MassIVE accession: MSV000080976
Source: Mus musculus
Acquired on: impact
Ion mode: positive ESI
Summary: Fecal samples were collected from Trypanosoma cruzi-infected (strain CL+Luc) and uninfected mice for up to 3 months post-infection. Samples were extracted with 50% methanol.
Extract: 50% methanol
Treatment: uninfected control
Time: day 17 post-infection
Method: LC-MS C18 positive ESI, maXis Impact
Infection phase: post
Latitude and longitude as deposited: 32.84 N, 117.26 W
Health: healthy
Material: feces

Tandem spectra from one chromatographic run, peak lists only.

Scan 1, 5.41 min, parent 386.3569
Peak m/z	INTENSITY
72.087	109
81.076	34
85.033	28
93.075	41
95.091	106
105.077	38
107.090	77
109.107	57
119.090	55
121.105	107
131.090	32
133.106	34
135.121	83
145.106	64
147.121	44
149.136	52
157.107	57
159.120	82
161.137	47
163.115	38
171.121	42
173.134	26
175.116	41
197.136	32
199.151	26
211.151	32
332.298	87
333.302	27
335.239	45
350.308	1000
351.312	263
352.313	28
353.250	120
367.335	464
368.336	181
371.262	74

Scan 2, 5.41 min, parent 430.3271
Peak m/z	INTENSITY
81.076	113
85.034	1000
86.038	129
95.092	126
105.076	97
107.090	105
109.106	85
123.122	73
125.100	68
133.105	75
135.121	197
144.106	293
145.106	160
147.122	127
149.135	82
153.132	82
159.120	113
161.136	92
167.149	67
173.137	100
205.198	200
223.208	255
233.192	92
251.203	113
269.179	71
269.215	80
287.224	827
288.229	156
325.240	388
353.233	176
356.267	85
371.248	74
389.267	121
394.331	75
395.297	91
413.308	152

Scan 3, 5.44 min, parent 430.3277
Peak m/z	INTENSITY
85.034	1000
86.038	62
93.074	70
95.090	99
107.091	114
109.105	111
119.090	77
121.106	125
123.122	73
125.100	61
133.106	123
135.122	117
144.106	202
145.105	147
147.120	99
149.137	117
159.123	128
161.136	78
163.152	71
199.153	64
205.200	151
223.210	95
247.172	66
251.205	120
269.210	75
287.225	455
288.228	85
325.241	268
326.243	77
353.236	128
355.266	475
356.269	353
357.273	78
373.276	146
411.225	171
413.307	91

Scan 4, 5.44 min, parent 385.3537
Peak m/z	INTENSITY
72.087	71
81.076	69
95.091	38
98.067	30
105.073	28
107.089	35
109.106	66
119.089	24
121.105	78
131.092	25
133.105	24
135.085	41
135.122	95
145.105	39
149.136	29
151.114	27
157.104	29
159.120	57
161.137	31
173.134	31
185.135	31
197.136	50
203.146	24
252.187	24
304.305	29
332.296	68
333.296	35
350.308	988
351.314	216
353.247	38
367.224	33
367.337	583
368.336	116
369.320	30
371.262	28
383.242	1000

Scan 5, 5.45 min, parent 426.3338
Peak m/z	INTENSITY
85.034	44
95.091	24
105.075	31
107.090	26
119.090	27
121.107	24
133.105	31
135.122	28
145.105	45
147.121	74
159.121	59
161.137	54
171.122	24
185.136	23
199.153	47
201.168	24
207.140	27
211.154	32
213.167	71
227.146	32
227.185	37
245.157	84
247.172	58
254.206	30
255.214	32
259.173	38
261.188	42
273.187	24
287.227	28
337.255	61
355.266	1000
356.269	312
357.274	35
373.276	175
374.280	34
411.223	59

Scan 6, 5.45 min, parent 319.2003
Peak m/z	INTENSITY
93.075	74
105.075	63
107.091	66
109.107	102
125.100	59
133.106	62
135.085	78
137.101	95
145.106	54
149.099	151
157.107	54
159.124	52
161.101	65
163.116	51
165.059	82
165.095	1000
166.098	95
171.123	62
175.115	99
177.094	136
189.097	163
191.110	89
199.149	59
203.110	352
204.110	102
205.125	117
209.135	57
211.151	59
217.126	62
225.129	58
247.106	59
268.150	52
283.174	67
301.186	64
317.133	49
317.221	49

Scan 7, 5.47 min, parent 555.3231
Peak m/z	INTENSITY
84.087	87
85.034	893
95.092	93
105.075	172
107.092	65
109.105	64
119.090	251
122.032	248
130.054	128
130.091	551
131.075	76
133.105	206
144.106	537
147.084	62
147.121	92
148.101	101
149.137	67
157.053	76
161.138	83
163.152	69
164.042	214
183.068	261
189.168	255
203.183	269
213.168	72
231.178	134
243.148	204
274.114	281
277.093	88
333.209	1000
334.211	224
355.267	86
357.285	83
378.267	150
394.298	189
426.269	142

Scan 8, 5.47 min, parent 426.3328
Peak m/z	INTENSITY
95.090	26
107.090	33
119.090	27
121.106	21
133.106	33
135.120	23
145.105	37
147.121	62
157.105	23
159.122	41
161.138	48
173.135	28
185.136	30
195.142	24
199.153	31
207.143	20
211.153	25
213.167	80
227.184	35
241.199	22
245.157	89
247.173	61
254.207	37
255.214	26
259.174	29
261.187	47
273.186	25
337.256	50
355.266	1000
356.270	267
357.272	38
373.276	116
374.278	30
411.223	60

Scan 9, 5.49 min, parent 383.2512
Peak m/z	INTENSITY
72.086	240
81.074	266
93.074	111
95.089	219
105.076	144
107.089	115
109.106	150
110.102	149
121.107	127
126.096	576
131.091	117
133.105	181
135.122	172
143.123	154
145.105	147
149.140	135
151.078	135
154.127	121
159.122	176
163.080	120
247.211	142
275.203	239
318.280	270
346.277	860
347.282	133
348.288	136
350.310	391
351.308	124
363.303	1000
364.303	294
365.313	152
366.305	357
367.338	305
381.238	133
381.265	225
381.316	272

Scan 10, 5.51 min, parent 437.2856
Peak m/z	INTENSITY
95.091	111
107.090	77
109.107	87
110.076	130
119.088	92
123.119	72
131.091	81
133.107	134
135.121	121
139.076	80
149.101	345
149.137	117
159.122	72
161.138	67
173.135	80
175.119	100
175.150	69
189.131	78
201.166	79
204.180	129
215.181	75
267.213	105
276.198	116
301.155	116
317.180	193
335.191	1000
336.197	133
339.231	75
348.055	87
351.188	73
353.204	696
354.205	107
355.265	94
399.322	76
435.180	68
435.314	101

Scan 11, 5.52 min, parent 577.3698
Peak m/z	INTENSITY
505.337	1000
506.340	297
507.341	45

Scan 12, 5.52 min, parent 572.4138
Peak m/z	INTENSITY
103.080	143
117.095	83
131.075	1000
132.079	42
175.137	51
189.116	82
247.156	25
492.334	24
505.336	457
555.370	21

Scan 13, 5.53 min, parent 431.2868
Peak m/z	INTENSITY
93.076	222
107.091	308
109.105	358
119.089	490
123.122	242
124.116	233
131.089	250
132.017	580
133.106	272
135.122	316
145.106	450
147.120	314
157.106	264
158.104	237
159.121	539
161.136	235
173.135	430
175.114	231
189.171	207
197.138	292
199.151	242
201.170	255
211.153	242
213.170	394
223.186	374
230.126	596
231.127	240
255.218	260
273.117	226
287.228	295
316.161	1000
355.264	319
411.221	281
413.309	776
414.310	292
429.332	235

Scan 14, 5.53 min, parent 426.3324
Peak m/z	INTENSITY
91.060	95
93.074	118
95.093	85
107.090	153
109.105	85
119.092	94
121.107	83
123.122	72
133.106	95
135.085	89
135.123	104
143.088	86
145.106	138
147.123	151
149.137	64
157.105	143
159.122	172
161.137	148
171.122	104
175.117	134
183.120	77
187.152	62
199.150	67
211.151	86
213.167	141
215.183	62
227.147	82
227.182	77
245.155	73
247.169	64
254.210	73
275.205	65
355.266	1000
356.272	250
373.278	133
409.313	62

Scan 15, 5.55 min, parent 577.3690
Peak m/z	INTENSITY
131.075	22
505.337	1000
506.340	273
507.342	41

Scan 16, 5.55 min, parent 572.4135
Peak m/z	INTENSITY
103.080	175
117.096	66
131.075	1000
132.079	88
175.137	55
189.117	75
247.158	32
505.337	549

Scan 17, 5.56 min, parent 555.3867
Peak m/z	INTENSITY
85.036	30
85.071	25
103.080	191
104.082	25
117.095	78
131.075	1000
132.079	69
159.122	23
166.089	39
171.107	21
175.136	31
189.117	46
213.166	24
274.117	21
277.093	68
333.206	23
455.318	49

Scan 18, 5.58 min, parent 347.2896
Peak m/z	INTENSITY
67.061	180
79.059	215
81.075	610
91.059	175
93.075	246
95.091	1000
96.095	109
97.106	194
105.075	131
107.092	368
109.106	729
119.090	177
121.106	371
123.120	264
125.101	146
131.090	174
133.106	249
135.121	304
137.100	98
137.138	167
139.117	149
145.107	152
147.123	301
149.137	190
159.120	105
161.136	312
163.153	100
165.131	131
173.132	125
175.152	114
195.142	84
223.175	102
243.214	230
261.225	559
279.235	913
280.238	124

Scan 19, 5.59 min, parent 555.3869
Peak m/z	INTENSITY
85.033	36
85.071	60
103.081	229
117.095	63
120.085	23
122.030	24
130.055	73
130.092	33
131.075	1000
132.080	52
133.105	26
135.085	21
135.122	28
144.107	47
145.104	23
164.042	45
167.108	23
175.137	30
189.117	42
191.185	37
211.136	20
233.188	22
242.141	25
251.188	26
265.161	21
275.072	21
277.093	104
307.200	22
333.211	21
335.226	65
364.216	22
394.299	25
396.311	25
455.315	86
553.309	51

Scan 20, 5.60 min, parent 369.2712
Peak m/z	INTENSITY
67.062	107
81.077	190
91.059	79
93.074	88
95.089	105
105.072	133
107.089	188
109.106	107
119.091	106
121.107	191
133.106	234
135.124	83
145.102	100
147.121	259
149.100	89
151.116	96
157.107	115
159.121	97
161.133	116
173.098	89
173.137	125
181.124	104
185.133	85
213.164	92
215.182	80
227.184	86
228.050	116
245.156	102
334.310	370
351.340	166
355.267	227
367.248	1000

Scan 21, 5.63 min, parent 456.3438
Peak m/z	INTENSITY
81.076	106
85.034	951
93.074	108
95.090	105
107.090	137
109.106	109
121.106	416
123.121	83
133.105	145
135.121	375
137.101	80
144.106	367
145.107	117
147.121	193
149.100	468
149.137	190
151.115	90
159.121	131
161.137	212
163.117	74
165.131	148
175.152	90
189.131	158
195.142	75
203.146	86
231.214	61
241.197	97
249.224	68
259.209	147
277.219	1000
278.224	214
351.253	106
361.240	217
379.251	285
380.257	82
449.261	96

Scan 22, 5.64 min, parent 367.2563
Peak m/z	INTENSITY
91.061	563
107.094	386
135.121	451
145.106	488
334.314	893
365.235	1000
365.272	912

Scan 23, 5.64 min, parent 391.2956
Peak m/z	INTENSITY
95.091	133
107.090	249
109.107	117
119.090	259
121.106	226
131.089	126
133.105	208
135.121	130
145.105	269
147.122	352
149.135	211
157.105	157
159.121	251
161.137	326
173.136	171
175.153	135
185.133	149
187.154	158
199.152	277
201.167	373
211.152	134
213.168	203
215.182	990
216.188	183
225.168	123
231.177	126
247.173	136
261.187	201
309.261	367
319.243	116
327.270	1000
328.272	262
337.257	260
355.266	621
356.270	158
373.277	218

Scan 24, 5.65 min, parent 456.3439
Peak m/z	INTENSITY
81.076	98
85.034	1000
93.074	72
95.091	107
97.107	52
107.090	96
109.105	85
119.090	67
121.106	380
123.121	62
125.100	57
133.105	112
135.121	318
137.101	63
144.106	271
145.106	81
147.121	157
149.100	355
149.137	173
151.114	53
159.122	88
161.137	118
163.116	58
165.133	83
175.152	79
177.131	55
189.131	111
195.142	58
241.199	102
259.208	141
277.220	678
278.223	146
351.254	91
361.238	155
379.251	270
380.254	63

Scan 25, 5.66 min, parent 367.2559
Peak m/z	INTENSITY
72.088	508
85.034	269
95.090	284
109.108	275
119.091	192
133.104	395
135.123	340
147.121	235
149.137	279
159.123	207
231.218	239
348.292	1000
349.292	443
350.303	150
365.235	448
365.267	847
365.320	824

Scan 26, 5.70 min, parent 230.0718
Peak m/z	INTENSITY
115.059	32
128.066	64
130.033	180
130.069	27
140.054	55
141.063	26
143.054	40
147.032	51
156.084	102
158.065	393
168.086	33
169.056	378
169.091	26
170.063	46
174.041	235
175.027	27
175.044	40
176.035	31
182.063	20
184.027	29
184.079	67
186.039	22
196.081	58
197.086	102
202.036	1000
202.071	58
203.040	83
203.077	21
204.030	37
215.044	89

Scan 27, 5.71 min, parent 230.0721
Peak m/z	INTENSITY
115.059	43
129.075	46
130.033	205
130.069	46
140.054	28
141.073	34
142.069	27
143.054	56
147.030	34
154.070	35
156.086	70
158.065	345
159.031	34
159.068	63
160.036	25
167.076	38
168.044	24
168.085	45
169.056	379
169.090	43
170.063	135
174.042	266
175.025	43
182.063	22
184.027	42
184.080	45
188.058	30
196.077	41
197.088	132
202.036	1000
202.072	76
203.040	67
204.031	28
215.044	75

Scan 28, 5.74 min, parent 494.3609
Peak m/z	INTENSITY
85.034	552
86.036	20
95.092	34
109.106	27
111.049	26
123.049	908
123.121	20
124.052	78
137.065	64
144.106	158
145.109	23
149.064	35
149.100	59
151.079	27
163.079	72
165.095	31
189.132	22
235.174	30
305.250	240
306.254	42
315.239	23
333.245	1000
334.248	259
335.253	37
351.257	52
371.260	22
435.278	208
436.280	70
449.260	24

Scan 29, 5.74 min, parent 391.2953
Peak m/z	INTENSITY
95.091	110
105.075	172
107.091	180
119.091	190
121.105	204
131.090	147
133.105	340
135.122	174
145.106	395
147.122	482
149.137	159
157.107	123
159.121	729
161.137	403
173.136	187
175.153	103
177.131	112
185.137	137
187.152	153
199.152	207
201.168	217
213.167	259
215.183	345
227.184	109
229.161	114
245.157	109
259.174	141
309.260	312
319.247	138
327.273	394
328.274	103
337.255	376
353.251	205
355.265	1000
356.271	225
373.276	292

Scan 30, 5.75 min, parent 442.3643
Peak m/z	INTENSITY
69.078	21
81.078	23
83.092	42
85.034	1000
86.037	37
95.090	66
97.106	47
107.091	32
109.106	74
111.122	33
119.091	30
121.105	58
123.121	33
133.106	47
135.121	44
144.107	208
145.108	34
147.121	68
149.101	82
149.137	52
151.117	22
157.052	25
159.122	21
161.137	32
163.153	23
175.152	24
189.130	22
207.176	22
245.230	40
249.187	31
255.163	34
263.239	61
283.192	31
365.274	41

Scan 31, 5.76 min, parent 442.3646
Peak m/z	INTENSITY
69.076	23
81.076	35
83.091	41
85.034	1000
86.038	56
95.091	70
97.106	34
107.089	38
109.106	58
119.091	22
121.105	49
123.122	46
133.106	51
135.121	35
137.101	28
144.107	205
145.109	30
147.121	49
149.100	98
149.137	26
151.116	33
157.055	23
161.137	35
163.153	27
175.152	35
189.131	37
189.167	21
245.230	29
249.187	24
263.239	58
283.195	24
365.268	28

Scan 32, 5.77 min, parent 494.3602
Peak m/z	INTENSITY
85.034	484
86.038	43
95.090	22
109.105	38
111.049	21
121.106	27
123.049	813
123.121	23
124.051	77
133.104	21
135.120	21
137.065	54
144.106	188
147.048	26
147.123	39
149.063	36
149.101	122
163.080	77
165.096	52
189.131	48
203.147	21
305.250	236
306.253	37
315.237	32
333.245	1000
334.249	285
335.248	38
351.259	29
371.262	29
399.254	25
435.275	225
436.277	76
449.256	28
491.296	24

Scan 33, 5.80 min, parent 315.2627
Peak m/z	INTENSITY
67.061	202
69.076	69
79.061	170
81.076	685
83.092	109
91.059	101
93.075	278
95.091	1000
96.094	87
97.071	82
97.106	82
105.075	213
107.091	328
109.106	856
111.085	79
119.090	240
121.106	524
123.122	315
131.090	212
133.105	335
135.121	418
137.137	90
139.115	77
145.106	147
147.121	291
149.103	76
149.136	229
155.111	189
159.121	134
161.136	250
163.151	81
173.123	154
179.147	77
243.213	78
261.224	246
279.235	245

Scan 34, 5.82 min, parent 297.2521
Peak m/z	INTENSITY
67.060	205
79.059	260
81.076	749
83.091	137
91.060	231
93.075	438
95.054	98
95.091	1000
97.070	164
97.105	154
105.075	245
107.090	379
109.070	74
109.106	499
119.090	270
121.106	461
123.121	201
125.101	89
131.090	136
133.105	249
135.121	401
137.137	131
139.119	79
145.105	165
147.122	144
149.136	123
151.117	164
159.120	101
161.137	177
163.117	88
163.154	73
173.138	129
175.151	73
179.146	78
261.223	201
279.235	224

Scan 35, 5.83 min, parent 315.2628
Peak m/z	INTENSITY
67.061	206
79.060	166
81.075	642
83.091	168
91.060	156
93.075	350
95.091	1000
97.070	101
97.107	119
105.076	172
107.091	376
109.106	789
110.110	82
111.086	101
119.090	239
121.106	473
123.122	226
131.090	226
133.106	261
135.121	395
137.100	87
137.138	107
145.105	192
147.122	250
149.101	72
149.136	205
155.111	210
159.121	125
161.138	285
163.153	149
173.124	166
175.153	75
187.151	95
243.213	66
261.224	233
279.235	227

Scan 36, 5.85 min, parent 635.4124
Peak m/z	INTENSITY
131.074	50
337.239	33
563.379	1000
564.382	331
565.385	59

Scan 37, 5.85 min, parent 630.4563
Peak m/z	INTENSITY
103.081	144
117.096	86
131.075	1000
132.078	100
175.139	75
189.116	134
247.158	33
279.236	44
305.200	30
397.347	22
563.378	383
564.385	21

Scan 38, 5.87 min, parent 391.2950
Peak m/z	INTENSITY
95.091	61
105.075	63
107.090	94
109.106	64
119.090	80
121.105	64
131.090	70
133.105	109
135.122	65
145.106	507
146.109	67
147.121	173
149.136	192
159.122	132
161.137	106
163.152	55
173.136	76
185.137	84
187.152	52
199.152	194
201.167	141
209.136	47
213.168	176
215.182	218
227.149	54
227.183	112
245.157	82
309.261	1000
310.265	259
319.245	108
327.271	50
337.254	217
338.258	51
355.266	565
356.268	117
373.277	100

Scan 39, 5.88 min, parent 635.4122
Peak m/z	INTENSITY
131.077	33
563.377	1000
564.381	305
565.381	65

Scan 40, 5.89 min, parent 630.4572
Peak m/z	INTENSITY
103.080	157
117.095	51
131.075	1000
132.077	86
171.105	24
175.135	52
189.115	102
219.164	20
247.157	40
305.200	31
563.378	372
